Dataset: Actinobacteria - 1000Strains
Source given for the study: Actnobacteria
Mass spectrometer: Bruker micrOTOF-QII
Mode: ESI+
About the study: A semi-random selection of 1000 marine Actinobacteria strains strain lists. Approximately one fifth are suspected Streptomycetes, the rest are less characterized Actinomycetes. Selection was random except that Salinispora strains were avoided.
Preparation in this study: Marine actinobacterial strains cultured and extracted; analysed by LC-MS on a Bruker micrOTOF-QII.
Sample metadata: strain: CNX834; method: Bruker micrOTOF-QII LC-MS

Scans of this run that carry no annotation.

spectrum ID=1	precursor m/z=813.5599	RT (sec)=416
| m/z (Th) | I(rel) |
| ---: | ---: |
| 813.558 | 100 |
| 226.952 | 4 |
$$$$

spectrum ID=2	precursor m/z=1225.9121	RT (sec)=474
| m/z (Th) | I(rel) |
| ---: | ---: |
| 685.436 | 100 |
| 686.440 | 53 |
| 687.450 | 11 |
| 563.466 | 9 |
| 226.953 | 5 |
| 564.467 | 4 |
| 688.459 | 4 |
$$$$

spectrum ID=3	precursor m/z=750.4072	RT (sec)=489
| m/z (Th) | I(rel) |
| ---: | ---: |
| 709.381 | 100 |
| 710.383 | 57 |
| 711.381 | 49 |
| 712.380 | 14 |
| 693.345 | 10 |
| 695.351 | 5 |
| 694.350 | 4 |
$$$$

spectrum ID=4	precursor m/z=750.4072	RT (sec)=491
| m/z (Th) | I(rel) |
| ---: | ---: |
| 709.378 | 100 |
| 711.377 | 47 |
| 710.382 | 41 |
| 712.380 | 14 |
| 693.346 | 11 |
| 694.350 | 5 |
| 695.349 | 4 |
$$$$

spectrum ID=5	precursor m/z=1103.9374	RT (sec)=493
| m/z (Th) | I(rel) |
| ---: | ---: |
| 563.463 | 100 |
| 564.468 | 35 |
| 226.953 | 12 |
| 565.473 | 7 |
| 430.916 | 6 |
| 362.929 | 5 |
$$$$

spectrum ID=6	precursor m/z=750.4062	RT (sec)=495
| m/z (Th) | I(rel) |
| ---: | ---: |
| 709.381 | 100 |
| 710.384 | 42 |
| 711.379 | 42 |
| 712.382 | 10 |
| 693.349 | 7 |
| 694.351 | 5 |
| 695.344 | 4 |
$$$$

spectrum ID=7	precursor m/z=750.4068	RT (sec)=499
| m/z (Th) | I(rel) |
| ---: | ---: |
| 709.380 | 100 |
| 711.382 | 46 |
| 710.386 | 43 |
| 712.381 | 14 |
| 693.345 | 12 |
| 694.345 | 4 |
| 695.347 | 3 |
$$$$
